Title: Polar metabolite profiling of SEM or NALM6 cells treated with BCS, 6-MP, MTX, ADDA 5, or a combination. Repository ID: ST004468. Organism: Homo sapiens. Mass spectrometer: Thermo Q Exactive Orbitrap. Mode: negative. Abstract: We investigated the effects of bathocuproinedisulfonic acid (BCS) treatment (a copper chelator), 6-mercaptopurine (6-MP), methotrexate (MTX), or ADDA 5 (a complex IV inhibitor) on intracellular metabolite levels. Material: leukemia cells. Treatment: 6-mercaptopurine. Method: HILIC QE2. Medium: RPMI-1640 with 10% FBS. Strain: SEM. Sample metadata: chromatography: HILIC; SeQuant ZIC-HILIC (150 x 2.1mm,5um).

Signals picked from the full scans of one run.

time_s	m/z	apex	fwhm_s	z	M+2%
6	90.010	3.6e5	6	-	-
32	80.965	1.5e6	6	-	-
46	80.965	1.7e6	5	-	-
50	134.896	3.0e5	50	-	-
50	194.907	2.2e5	51	-	-
53	80.965	2.2e6	8	-	-
53	90.010	3.0e5	14	-	-
74	134.896	2.1e5	20	-	-
74	194.907	1.8e5	20	-	-
88	83.025	1.6e6	62	-	-
95	109.042	1.6e6	55	-	-
95	177.079	2.3e5	43	-	-
95	187.064	1.7e5	25	-	-
106	654.305	2.2e6	3	1	-
106	484.306	1.4e6	3	1	4
106	766.545	1.2e6	10	1	-
106	883.539	7.3e5	7	1	-
106	750.549	6.1e5	6	1	-
106	312.291	5.6e5	3	1	-
106	786.534	4.6e5	6	-	-
106	760.519	4.5e5	6	-	-
106	764.529	4.5e5	15	1	-
106	722.516	4.4e5	7	-	-
106	836.550	4.3e5	7	1	-
106	534.303	4.2e5	4	1	-
106	747.521	4.2e5	7	-	-
106	434.309	4.1e5	3	1	-
106	810.533	3.8e5	7	1	-
106	626.274	3.6e5	3	-	-
106	834.532	3.5e5	7	1	-
106	748.530	3.5e5	7	-	-
106	812.549	3.4e5	4	1	27
106	861.555	3.4e5	6	1	-
106	284.260	3.2e5	3	-	-
106	838.566	3.0e5	7	1	-
106	339.200	2.9e5	3	1	-
106	863.570	2.8e5	4	-	-
106	135.947	2.5e5	112	-	-
106	742.543	2.5e5	7	1	-
106	282.280	2.4e5	3	-	-
106	98.398	2.0e5	6	-	-
106	857.524	2.0e5	4	-	-
106	744.557	1.9e5	7	-	-
106	473.283	1.9e5	7	-	-
106	536.506	1.9e5	7	-	-
110	347.035	2.3e6	6	1	-
110	454.969	1.7e6	6	-	-
110	265.029	1.5e6	3	-	-
110	325.185	8.3e5	3	1	-
110	265.148	6.5e5	3	1	-
110	447.135	5.9e5	3	1	-
110	420.034	5.6e5	3	1	-
110	655.308	5.4e5	3	1	-
110	311.169	5.4e5	3	1	-
110	279.160	4.9e5	3	-	-
110	394.007	4.4e5	3	-	-
110	366.982	4.3e5	3	-	-
110	438.992	4.3e5	3	-	-
110	281.249	4.1e5	3	1	-
110	410.002	3.7e5	6	-	-
110	363.979	3.2e5	16	-	-
110	297.153	3.1e5	3	-	-
110	410.979	2.8e5	17	-	-
110	391.024	2.8e5	6	-	-
110	379.983	2.4e5	10	-	-
110	456.964	2.1e5	4	-	-
110	485.993	2.1e5	4	-	-
110	269.249	2.0e5	6	-	-
110	382.998	2.0e5	18	-	-
110	316.011	1.9e5	15	-	-
110	698.561	1.8e5	6	1	-
110	289.023	1.7e5	4	-	-
110	275.980	1.0e6	3	-	-
110	122.037	7.1e5	37	-	-
110	160.053	2.7e5	12	-	-
112	91.030	1.5e6	6	-	-
112	107.037	1.1e6	6	-	-
112	110.037	1.0e6	6	-	-
112	134.037	8.7e5	10	-	-
112	81.046	8.4e5	49	-	-
112	121.053	7.8e5	12	-	-
112	111.021	7.1e5	9	-	-
112	124.053	6.9e5	67	-	-
112	98.025	6.8e5	63	-	-
112	130.042	6.7e5	37	-	-
112	131.038	6.7e5	9	-	-
112	92.025	6.5e5	31	-	-
112	163.064	6.5e5	12	-	-
112	99.020	6.2e5	33	-	-
112	116.027	6.1e5	6	-	-
112	123.022	5.3e5	10	-	-
112	105.047	5.1e5	6	-	-
112	118.043	4.8e5	36	-	-
112	97.041	4.8e5	7	-	-
112	150.069	4.1e5	38	-	-
112	107.026	4.1e5	9	-	-
112	159.069	3.9e5	15	-	-
112	107.045	3.6e5	6	-	-
112	175.064	3.6e5	12	-	-
112	152.048	3.2e5	10	-	-
112	146.037	3.1e5	10	-	-
112	161.048	2.9e5	12	-	-
112	150.032	2.9e5	12	-	-
112	114.021	2.8e5	36	-	-
112	149.048	2.8e5	12	-	-
112	138.032	2.6e5	16	-	-
112	144.058	2.5e5	15	-	-
112	118.006	2.5e5	6	-	-
112	178.063	2.5e5	10	-	-
112	146.074	2.4e5	28	-	-
112	135.069	2.1e5	6	-	-
112	140.048	2.1e5	34	-	-
112	174.068	2.1e5	7	-	-
112	93.009	2.0e5	21	-	-
112	202.074	1.9e5	12	-	-
112	108.058	1.8e5	6	-	-
112	112.042	1.8e5	16	-	-
112	127.053	1.7e5	13	-	-
113	381.012	1.4e6	7	-	-
113	336.327	4.2e5	7	-	-
113	351.005	2.5e5	15	-	-
114	212.003	4.2e5	15	-	-
116	152.990	2.4e6	16	1	9
116	309.171	2.1e6	6	1	-
116	258.008	2.0e6	3	1	-
116	210.042	2.0e6	7	-	-
116	276.988	1.8e6	7	1	9
116	180.014	1.4e6	15	-	-
116	275.980	1.3e6	6	-	-
116	374.246	1.3e6	8	1	-
116	260.993	1.3e6	7	1	-
116	259.985	1.2e6	6	-	-
116	378.982	1.1e6	11	-	-
116	378.987	1.0e6	9	-	-
116	124.000	7.7e5	26	-	-
116	224.003	7.7e5	7	-	-
116	243.017	6.8e5	15	-	-
116	245.972	6.1e5	3	-	-
116	133.053	6.0e5	12	-	-
116	168.967	5.8e5	10	-	-
116	277.181	4.5e5	11	-	-
116	227.202	4.4e5	11	-	-
116	185.970	4.4e5	12	-	-
116	365.990	4.2e5	13	-	-
116	154.982	4.2e5	7	-	-
116	179.018	4.1e5	6	-	-
116	147.069	4.0e5	35	-	-
116	138.987	3.9e5	6	-	-
116	305.019	3.7e5	10	-	-
116	189.079	3.7e5	12	-	-
116	244.009	3.7e5	11	-	-
116	164.048	3.7e5	12	-	-
116	229.987	3.5e5	3	-	-
116	122.992	3.4e5	13	-	-
116	379.198	3.4e5	5	-	-
116	248.080	3.4e5	10	-	-
116	337.013	3.4e5	13	-	-
116	290.991	3.3e5	11	-	-
116	378.806	3.2e5	7	-	-
116	187.064	2.9e5	9	-	-
116	560.056	2.8e5	10	-	-
116	173.048	2.8e5	15	-	-
116	334.002	2.8e5	15	-	-
116	793.548	2.7e5	12	-	-
116	225.011	2.6e5	5	-	-
116	722.516	2.5e5	12	-	-
116	193.161	2.5e5	6	-	-
116	149.037	2.4e5	12	-	-
116	191.059	2.4e5	10	-	-
116	843.564	2.3e5	10	-	-
116	135.022	2.3e5	15	-	-
116	318.999	2.3e5	13	-	-
116	309.985	2.3e5	11	-	-
116	182.029	2.2e5	10	-	-
116	162.032	2.2e5	9	-	-
116	239.130	2.1e5	5	-	-
116	271.228	2.1e5	9	-	-
116	599.067	2.1e5	6	-	-
116	269.213	1.9e5	12	-	-
116	223.029	1.9e5	9	-	-
116	241.218	1.9e5	15	-	-
116	576.051	1.8e5	13	-	-
116	230.995	1.8e5	9	-	-
116	213.187	1.8e5	12	-	-
116	164.019	1.7e5	9	-	-
116	321.002	1.7e5	12	-	-
117	120.022	4.9e5	10	-	-
119	408.981	5.3e5	8	1	-
119	422.967	3.9e5	6	-	-
119	393.023	3.2e5	6	-	-
119	379.203	2.8e5	6	1	-
119	455.973	2.4e5	18	-	-
119	352.981	1.8e5	11	-	-
119	341.061	1.7e5	16	-	-
119	251.483	1.9e5	6	-	-
120	171.140	1.3e6	15	1	-
120	820.575	1.0e6	16	-	-
120	792.543	5.6e5	16	-	-
120	846.592	5.5e5	19	1	-
120	763.566	5.3e5	9	-	-
120	93.009	4.6e5	6	-	-
120	199.171	4.6e5	15	-	-
120	868.576	4.0e5	10	1	-
120	842.561	3.6e5	19	-	-
120	818.560	3.6e5	10	1	-
120	185.156	3.5e5	10	-	-
120	870.591	3.3e5	10	1	-
120	848.607	2.4e5	10	-	-
120	751.552	2.2e5	6	-	-
120	482.255	2.0e5	6	-	-
120	213.150	1.8e5	15	-	-
121	456.974	9.0e5	8	1	37
121	349.978	5.2e5	9	-	-
121	332.975	3.1e5	9	-	-
121	503.974	2.2e5	6	-	-
121	249.150	1.8e5	9	-	-
122	274.003	2.4e6	3	-	-
122	258.008	1.3e6	3	1	-
122	138.003	1.2e6	16	-	-
122	498.290	3.0e5	6	-	-
122	305.019	3.0e5	3	-	-
122	124.024	2.8e5	16	-	-
122	110.992	2.5e5	16	-	-
122	209.156	2.0e5	13	-	-
122	270.208	2.0e5	4	-	-
122	127.053	1.9e5	22	-	-
122	269.140	1.8e5	9	-	-
122	300.045	1.8e5	6	-	-
122	233.155	1.7e5	25	-	-
122	584.358	1.7e5	7	-	-
123	639.901	2.9e5	8	1	-
123	551.956	2.0e5	8	-	-
125	76.988	2.7e5	6	-	-
125	149.011	2.1e5	13	-	-
126	333.092	1.6e6	9	1	5
126	107.037	1.3e6	18	-	-
126	145.053	7.7e5	24	-	-
126	165.042	7.4e5	16	-	-
126	118.006	2.6e5	12	-	-
128	83.025	1.5e6	22	-	-
128	132.058	1.1e6	70	-	-
128	148.053	7.9e5	67	-	-
128	122.038	6.9e5	18	-	-
128	163.064	6.3e5	25	-	-
128	82.041	4.8e5	25	-	-
128	125.037	3.7e5	16	-	-
128	177.079	3.0e5	18	-	-
128	97.041	2.9e5	22	-	-
128	113.037	2.8e5	16	-	-
128	108.021	2.7e5	18	-	-
128	149.048	2.4e5	18	-	-
128	153.032	2.2e5	22	-	-
128	166.063	2.1e5	12	-	-
128	179.059	2.0e5	12	-	-
128	138.069	1.9e5	24	-	-
128	140.048	1.9e5	13	-	-
128	186.080	1.8e5	21	-	-
128	108.058	1.7e5	19	-	-
129	143.109	1.9e6	15	-	-
129	242.053	1.8e6	9	1	7
129	257.982	1.5e6	3	-	-
129	258.008	9.4e5	3	-	-
129	289.102	8.2e5	12	-	-
129	332.072	7.4e5	10	-	-
129	376.062	6.8e5	9	-	-
129	120.058	6.8e5	64	-	-
129	131.038	6.6e5	21	-	-
129	157.053	5.2e5	22	-	-
129	144.058	2.8e5	27	-	-
129	221.083	2.7e5	6	-	-
129	189.079	2.5e5	27	-	-
129	162.032	2.2e5	9	-	-
129	166.056	2.2e5	29	-	-
129	269.105	2.1e5	9	-	-
129	273.054	2.1e5	7	-	-
129	211.099	2.1e5	12	-	-
129	146.074	2.0e5	21	-	-
129	198.079	1.9e5	19	-	-
129	229.987	1.8e5	3	-	-
131	212.013	7.8e5	12	-	-
131	167.040	2.5e5	10	-	-
131	214.010	2.4e5	10	-	-
132	254.052	2.2e6	4	1	6
132	272.051	1.9e6	7	-	-
132	770.059	1.5e6	6	1	-
132	149.037	1.4e6	9	-	-
132	151.011	1.3e6	10	-	-
132	197.997	1.3e6	6	-	-
132	284.050	1.1e6	7	1	8
132	378.023	1.1e6	7	1	-
132	457.054	1.1e6	4	1	7
132	150.003	1.1e6	9	-	-
132	123.016	9.8e5	9	-	-
132	316.040	9.1e5	6	-	-
132	381.012	8.1e5	11	-	-
132	277.083	8.0e5	5	1	-
132	152.019	6.1e5	9	-	-
132	165.032	4.8e5	12	-	-
132	135.031	4.0e5	31	-	-
132	254.023	4.0e5	5	-	-
132	199.995	3.9e5	6	-	-
132	693.112	3.8e5	4	1	-
132	393.982	3.7e5	7	-	-
132	750.549	3.5e5	18	-	-
132	413.065	3.4e5	5	-	-
132	168.985	3.3e5	41	-	-
132	334.032	3.3e5	7	-	-
132	448.307	3.2e5	9	-	-
132	288.045	2.9e5	7	-	-
132	182.039	2.9e5	9	-	-
132	136.024	2.9e5	7	-	-
132	395.969	2.8e5	12	-	-
132	153.014	2.6e5	9	-	-
132	389.128	2.6e5	6	1	-
132	226.182	2.4e5	8	-	-
132	249.089	2.4e5	6	-	-
132	438.992	2.3e5	13	-	-
132	229.959	2.2e5	10	-	-
132	362.046	2.2e5	9	-	-
132	185.119	2.1e5	15	-	-
132	318.056	2.1e5	6	-	-
132	844.574	1.9e5	13	-	-
132	237.125	1.9e5	7	-	-
132	448.082	1.8e5	8	-	-
132	214.019	1.8e5	4	-	-
132	382.026	1.8e5	4	-	-
132	744.557	1.7e5	12	-	-
132	137.008	1.7e5	9	-	-
132	170.987	1.7e5	6	-	-
132	366.064	1.7e5	6	1	-
134	129.094	1.9e6	9	1	-
134	162.069	3.3e5	29	-	-
134	117.021	2.8e5	24	-	-
135	76.970	2.4e5	28	-	-
136	295.898	2.4e5	10	-	-
136	323.035	2.1e5	9	-	-
136	228.161	1.1e6	7	1	-
139	94.981	2.1e6	31	-	-
141	646.988	3.6e5	4	1	-
141	547.078	3.1e5	3	-	-
141	446.972	1.7e5	3	-	-
141	193.009	1.3e6	7	-	-
141	121.001	1.0e6	13	-	-
141	222.982	8.5e5	4	-	-
141	163.053	7.4e5	12	-	-
141	164.990	5.7e5	6	-	-
141	171.104	5.1e5	15	-	-
141	153.024	4.8e5	6	-	-
141	164.060	4.6e5	7	-	-
141	527.034	4.3e5	4	1	13
141	198.991	4.0e5	46	-	-
141	400.062	3.9e5	4	1	-
141	175.026	3.6e5	12	-	-
141	121.031	3.5e5	31	-	-
141	137.073	3.5e5	10	-	-
141	147.021	3.3e5	13	-	-
141	503.982	3.2e5	4	-	-
141	267.062	2.8e5	4	1	-
141	263.067	2.0e5	6	-	-
141	232.073	2.0e5	6	-	-
142	458.067	7.9e5	4	1	-
142	255.060	4.3e5	5	1	-
142	428.057	3.5e5	4	1	-
142	414.077	3.3e5	6	1	-
142	246.089	3.0e5	6	-	-
142	430.072	2.6e5	6	1	-
142	386.082	2.3e5	4	-	-
142	277.029	1.9e6	3	1	5
142	334.051	1.4e6	4	1	-
142	177.032	7.6e5	12	-	-
142	129.057	6.2e5	6	-	-
142	279.992	6.1e5	8	1	-
142	214.146	5.5e5	4	-	-
142	206.005	4.7e5	7	-	-
142	143.981	3.7e5	7	-	-
142	396.034	3.6e5	3	1	-
142	260.050	3.4e5	8	1	-
142	206.058	3.2e5	7	-	-
142	157.088	2.4e5	12	-	-
142	173.119	2.2e5	6	-	-
142	290.061	1.7e5	8	-	-
144	199.977	1.5e6	6	-	-
144	122.026	1.1e6	7	-	-
144	95.025	1.1e6	6	-	-
144	105.047	1.1e6	6	-	-
144	141.984	1.1e6	7	-	-
144	167.047	1.0e6	6	-	-
144	94.030	8.0e5	4	-	-
144	112.042	7.8e5	6	-	-
144	93.046	6.1e5	4	-	-
144	139.052	5.2e5	7	-	-
144	86.025	4.7e5	28	-	-
144	82.030	4.1e5	28	-	-
144	111.058	3.8e5	6	-	-
144	96.009	3.6e5	21	-	-
144	201.974	3.5e5	6	-	-
144	129.021	3.3e5	31	-	-
144	93.035	1.8e5	21	-	-
144	100.040	1.8e5	12	-	-
145	136.055	2.4e6	7	1	-
